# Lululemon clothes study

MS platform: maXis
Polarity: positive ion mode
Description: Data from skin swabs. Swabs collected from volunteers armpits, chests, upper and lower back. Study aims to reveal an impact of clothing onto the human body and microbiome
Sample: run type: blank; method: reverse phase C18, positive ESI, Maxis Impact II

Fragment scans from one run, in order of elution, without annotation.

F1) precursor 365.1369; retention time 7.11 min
365.1376:100, 363.2587:23, 352.6977:16, 347.3141:9, 321.2812:19, 301.1256:13, 249.0624:12, 243.1050:21, 218.0133:21, 191.1033:6, 93.0709:28

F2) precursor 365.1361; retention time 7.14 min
365.1380:100, 363.2560:16, 363.2180:21, 348.3698:16, 347.3002:29, 347.2704:24, 347.1740:23, 335.1427:26, 325.1990:11, 297.0898:21, 286.0590:11, 285.1671:22, 275.2864:21, 268.1565:22, 267.0359:15, 249.1479:21, 241.2524:19, 176.1273:14, 160.0770:24, 159.0130:18, 151.0859:20, 115.1093:21, 112.0511:17, 101.0628:16, 89.0578:53

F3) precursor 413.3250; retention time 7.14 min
413.3220:100, 411.7972:11, 411.3565:9, 411.3105:46, 411.2397:10, 405.4568:9, 403.2383:7, 402.0994:6, 397.4050:5, 397.3296:11, 396.2863:6, 395.3029:9, 375.2487:11, 364.1295:7, 350.8087:5, 349.1211:7, 336.2227:7, 331.2241:5, 302.1467:10, 299.9491:7, 299.2321:11, 298.1308:9, 295.0407:11, 277.2095:5, 269.2272:15, 251.0691:9, 207.0692:8, 181.1043:6, 167.1067:9, 166.0015:8, 159.1210:15, 153.0924:10, 152.9766:12, 121.0710:6, 97.0690:10, 93.0712:12

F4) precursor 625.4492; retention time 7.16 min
625.4446:100, 623.4558:57, 611.4717:30, 578.2383:25, 543.4046:24, 438.3398:32, 437.3411:48, 420.3369:31, 419.3273:43, 395.3195:23, 393.3162:27, 343.2370:29, 335.2520:24, 313.2443:23, 259.1640:24, 259.0999:29, 256.2165:26, 232.1318:36, 227.1284:26, 225.1668:25, 225.1220:23, 221.1358:25, 215.1212:26, 209.1290:23, 203.1817:27, 191.1064:28, 186.0989:24, 177.1569:26, 173.1225:27, 165.0919:23, 164.1567:37, 163.1580:28, 157.0802:23, 147.1149:23, 137.1319:30, 89.0634:25

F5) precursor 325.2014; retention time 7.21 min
325.1966:100, 323.2511:14, 323.1831:9, 307.2595:12, 271.1809:10, 260.2192:22, 213.1827:8, 207.1748:9, 199.0045:10, 193.1625:7, 181.1065:11, 179.1874:13, 179.1474:11, 170.9901:14, 165.1632:17, 165.1273:12, 149.0704:14, 148.0994:11, 147.0784:17, 141.0930:12, 114.0985:17, 85.1069:11

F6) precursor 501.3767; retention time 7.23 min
501.3738:100, 499.3897:21, 499.3411:9, 481.3993:11, 463.3727:11, 457.2372:12, 426.1573:11, 383.3155:11, 358.2441:11, 345.2248:11, 339.2932:10, 333.2785:11, 328.1973:12, 321.0535:14, 317.1830:9, 315.1822:10, 313.2850:13, 297.2408:9, 293.1690:9, 267.1757:9, 262.1122:12, 261.2552:14, 259.1671:11, 256.2069:15, 245.1405:8, 243.1273:8, 237.1528:14, 209.1203:9, 191.1064:10, 188.1256:13, 180.9810:10, 167.1504:15, 165.0918:12, 125.0629:8, 108.0525:13, 95.0858:10

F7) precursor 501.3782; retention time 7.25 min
501.3781:100, 499.3762:30, 499.3330:15, 484.3740:8, 483.3750:9, 483.2874:9, 469.3406:9, 467.3366:11, 465.3474:9, 427.2586:10, 415.2989:8, 383.1273:9, 356.2783:9, 355.2847:13, 334.2818:11, 319.1180:9, 315.1745:12, 293.1819:9, 265.1411:8, 263.1183:10, 261.1161:9, 261.0872:10, 253.1901:10, 245.1367:14, 225.0137:15, 221.0671:13, 217.1759:10, 195.1520:10, 187.1022:11, 181.1305:10, 177.0875:10, 141.0574:12, 139.1105:15, 133.0890:13, 91.0417:15, 81.0699:13

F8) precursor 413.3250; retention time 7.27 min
413.3219:100, 411.3712:11, 411.3429:10, 411.2379:14, 411.1975:11, 411.0158:10, 410.8543:10, 409.1245:15, 407.3339:12, 397.4232:9, 397.3377:11, 393.3445:10, 389.1926:10, 379.3244:14, 377.3370:14, 373.2669:10, 313.3206:14, 311.2653:13, 309.9982:14, 284.2015:13, 270.0403:14, 267.2756:10, 255.1742:14, 247.2487:13, 245.0398:14, 236.1746:9, 205.1072:16, 192.1808:9, 183.1164:14, 173.1187:13, 159.9025:20, 141.0951:16, 115.0768:11, 97.1020:15, 97.0627:29, 95.0699:11

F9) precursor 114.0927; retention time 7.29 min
114.0919:100, 101.5056:19

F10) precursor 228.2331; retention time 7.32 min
228.2324:100, 212.1608:19, 211.0889:17, 201.9967:31, 193.1240:19, 192.1373:18, 149.0560:17, 109.1025:18, 105.0309:11, 95.0546:21, 93.0672:31

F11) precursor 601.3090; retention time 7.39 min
601.3124:100, 599.4199:5, 599.3566:5, 558.1679:5, 545.2525:15, 529.2575:5, 527.2377:13, 502.2791:4, 501.2534:6, 500.2459:10, 499.2448:7, 473.3407:4, 471.1713:9, 468.4402:5, 453.1708:5, 425.1831:4, 409.3553:6, 399.2129:4, 397.1714:8, 375.1324:5, 365.1366:5, 317.1791:5, 315.0982:32, 293.0119:4, 265.0022:5, 259.0333:13, 233.0833:5, 225.1934:4, 215.0421:4, 213.9658:5, 180.9888:5, 180.0710:4, 179.0686:5, 178.1016:6, 167.0704:5, 141.0175:6

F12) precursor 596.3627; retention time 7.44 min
582.2725:15, 580.3307:19, 579.3323:100, 506.2671:21, 505.2609:18, 449.1960:28, 393.1382:15, 387.2401:15, 371.1129:14, 369.0977:14, 351.2451:14, 337.0702:13, 334.0388:13, 327.2131:13, 323.8177:15, 320.0575:14, 319.0571:21, 280.2282:16, 275.1310:17, 271.2470:13, 270.0152:13, 263.9989:14, 262.9957:78, 262.9640:21, 247.0712:14, 244.9917:18, 235.0005:42, 228.1800:13, 219.0146:17, 191.0128:15, 180.9915:50, 168.1431:16, 162.9783:35, 157.1126:13, 115.1007:16, 95.0469:15

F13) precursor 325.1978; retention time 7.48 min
325.1992:100, 307.2157:22, 307.2027:10, 307.1952:14, 279.2505:25, 279.2248:19, 276.2709:12, 257.1537:12, 251.2354:8, 247.1581:12, 215.8893:10, 211.1259:18, 187.1484:15, 184.9834:16, 164.8534:4

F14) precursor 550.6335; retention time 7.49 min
550.6266:100, 549.0671:6, 548.3693:12, 547.3838:7, 546.9553:7, 529.2444:7, 526.9973:11, 516.3629:8, 512.3613:7, 510.3315:8, 454.3489:7, 423.2134:9, 422.3003:7, 383.3806:10, 359.2802:7, 352.1814:11, 343.1326:9, 341.1508:6, 339.2481:6, 338.1122:7, 323.2507:6, 298.3505:12, 297.1299:6, 296.3272:8, 295.0054:8, 293.1510:14, 271.3183:11, 267.1618:7, 229.1791:9, 205.0018:9, 199.0408:7, 174.0923:9, 173.1031:11, 168.9958:8, 109.1001:9, 95.0816:14

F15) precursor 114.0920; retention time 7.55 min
114.0903:100, 102.0116:28, 97.5893:4

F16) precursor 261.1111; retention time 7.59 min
261.1103:100, 259.0417:5, 254.8886:13, 245.1745:7, 227.1490:8, 183.1249:11, 149.0923:8, 143.1062:5, 119.0849:13, 118.9785:8

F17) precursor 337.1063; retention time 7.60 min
337.1045:100, 335.2952:7, 335.2150:10, 321.2744:11, 292.1976:6, 277.1825:11, 268.1397:7, 249.0280:15, 227.1790:6, 199.0019:12, 189.0908:18, 185.1544:12, 177.1699:12, 169.0893:7, 128.1527:9, 111.0790:13

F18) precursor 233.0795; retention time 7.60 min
233.0785:100, 227.9241:13, 216.9679:9

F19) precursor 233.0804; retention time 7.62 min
233.0796:100, 188.1528:17

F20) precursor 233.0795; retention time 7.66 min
233.0778:100, 231.0975:11, 215.8865:17, 125.0736:19

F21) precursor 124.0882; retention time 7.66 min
124.2665:12, 124.0866:100, 124.0357:20, 123.0772:23

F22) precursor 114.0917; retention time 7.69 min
114.1131:12, 114.0919:100, 113.1027:23

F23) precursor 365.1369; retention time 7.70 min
365.1342:100, 363.3261:23, 347.3056:16, 251.1718:18, 201.0431:15, 199.1444:11, 151.0899:16, 107.0854:16

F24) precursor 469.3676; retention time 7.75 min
469.3682:100, 467.5397:21, 467.3271:39, 466.8295:24, 451.3494:21, 410.3567:19, 409.3447:19, 391.3386:18, 384.1226:17, 313.2932:20, 313.2162:17, 301.0672:17, 289.1801:55, 281.1855:22, 261.2227:19, 261.1085:35, 241.2000:23, 241.1457:17, 217.1939:19, 213.1524:21, 211.1357:18, 211.1119:19, 199.1115:19, 179.1822:19, 175.1453:21, 173.1611:19, 173.1349:19, 151.1640:23, 137.1329:16, 125.0605:26, 124.1225:21, 113.0714:22, 109.1036:23, 105.0512:23, 97.1003:21, 95.0854:20

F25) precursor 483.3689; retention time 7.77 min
483.3706:100, 481.5548:9, 481.3993:8, 481.3574:11, 481.2726:11, 480.8865:7, 480.5455:14, 469.3615:10, 467.3756:8, 439.2765:7, 409.3275:8, 368.1839:8, 337.2640:10, 295.1603:14, 284.0851:12, 267.1529:9, 244.2184:10, 242.2741:10, 240.2203:8, 229.7379:7, 227.1261:11, 226.1150:14, 220.0533:10, 207.1351:10, 195.1386:15, 189.1077:10, 172.1068:12, 171.1015:11, 153.0751:10, 143.1064:10, 135.0864:9, 125.1497:10, 125.0975:18, 98.1057:7, 97.1030:9, 93.0731:10

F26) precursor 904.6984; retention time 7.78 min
904.6931:100, 902.5953:34, 901.5453:20, 877.5677:20, 863.5422:20, 695.4620:20, 647.2751:20, 630.2183:22, 611.3588:19, 577.5201:30, 535.2924:19, 523.3557:32, 436.1725:26, 429.2833:25, 427.2351:22, 418.1580:25, 408.3208:20, 407.3033:22, 403.2621:20, 331.1805:28, 323.2446:24, 306.1545:22, 296.0951:28, 290.2371:19, 254.1423:23, 239.1165:27, 231.2108:20, 205.0224:36, 175.1376:25, 175.1191:25, 173.1535:61, 163.1173:20, 135.0979:19, 123.0820:25, 117.0877:20, 115.1130:52

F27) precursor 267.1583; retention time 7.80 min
267.1571:100, 265.1451:16, 249.1541:22, 209.1145:20, 207.1408:23, 203.0142:14, 165.0918:13, 152.1058:16

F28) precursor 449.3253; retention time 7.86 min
449.3237:100, 447.3477:6, 414.3264:4, 340.2254:10, 319.2574:8, 305.2386:13, 274.7478:7, 263.1157:10, 226.2257:5, 195.0105:11, 189.1621:12, 184.9785:11, 179.0091:5, 155.1616:9, 152.1082:15, 134.8272:2

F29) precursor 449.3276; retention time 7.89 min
449.3243:100, 447.2857:22, 447.2110:17, 447.1647:29, 435.3805:22, 429.3348:17, 414.3854:14, 408.7093:30, 397.3434:26, 348.1450:18, 325.1794:21, 309.1430:17, 307.0701:14, 283.1548:25, 273.2632:13, 251.1198:21, 228.1368:23, 219.1727:22, 195.1043:15, 178.2019:5, 124.9665:17

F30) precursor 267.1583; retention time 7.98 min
249.1434:100, 221.1288:37, 169.1975:47, 153.1014:53, 133.1048:57, 127.0746:35, 115.0574:40, 99.0464:53

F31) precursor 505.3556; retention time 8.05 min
505.3496:100, 503.5468:13, 503.3665:31, 503.3402:20, 487.3194:13, 466.2053:12, 461.3248:9, 443.3335:8, 401.9945:3, 397.3762:12, 283.1689:20, 279.0021:16, 265.1510:9, 252.2373:5, 245.1150:10, 233.1792:19, 224.1335:14, 223.1328:7, 196.9841:7, 191.1115:10, 181.0529:10, 168.9908:15, 153.0673:11, 143.1156:20, 137.0536:14, 133.0983:10

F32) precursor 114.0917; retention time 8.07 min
114.0922:100, 114.0580:19, 113.0754:21, 113.0606:17

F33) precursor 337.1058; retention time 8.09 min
337.1067:100, 335.2877:5, 335.2592:10, 335.2231:7, 335.1565:4, 333.7798:4, 321.3849:9, 320.0403:4, 319.2890:5, 319.1930:5, 300.8113:3, 279.2285:7, 269.1351:5, 253.1935:5, 237.2168:8, 119.0479:6, 101.0596:7

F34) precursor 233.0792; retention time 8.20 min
233.0797:100, 199.1478:16, 185.8921:7, 160.0917:9

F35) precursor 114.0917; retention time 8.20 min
114.0916:100, 111.4676:5, 100.1378:23

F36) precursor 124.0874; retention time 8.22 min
124.1644:29, 124.0866:100, 124.0397:24, 124.0158:9, 123.9892:14, 123.0971:16

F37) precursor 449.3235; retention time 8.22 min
449.3221:100, 447.2711:13, 447.0016:5, 446.3618:13, 435.0907:8, 431.3809:10, 419.2286:14, 416.3589:10, 412.3498:11, 408.2594:15, 202.1888:4, 197.0987:12, 193.1209:17, 178.0322:12, 177.1114:23, 119.0935:8

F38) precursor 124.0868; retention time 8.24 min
124.0887:100, 123.0885:8

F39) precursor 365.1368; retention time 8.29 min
365.1382:100, 363.2213:7, 363.1833:9, 351.7077:15, 349.1913:9, 348.3396:10, 345.8389:5, 335.1786:8, 197.1241:8, 187.1924:3, 157.1199:11, 139.1084:10, 75.0123:3

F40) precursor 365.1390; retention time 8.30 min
365.1404:100, 363.2139:8, 345.1950:4, 341.0965:6, 290.1895:4, 252.9024:3, 251.1288:8, 249.1445:9, 231.1980:8, 225.1188:4, 213.1278:6, 198.8812:9
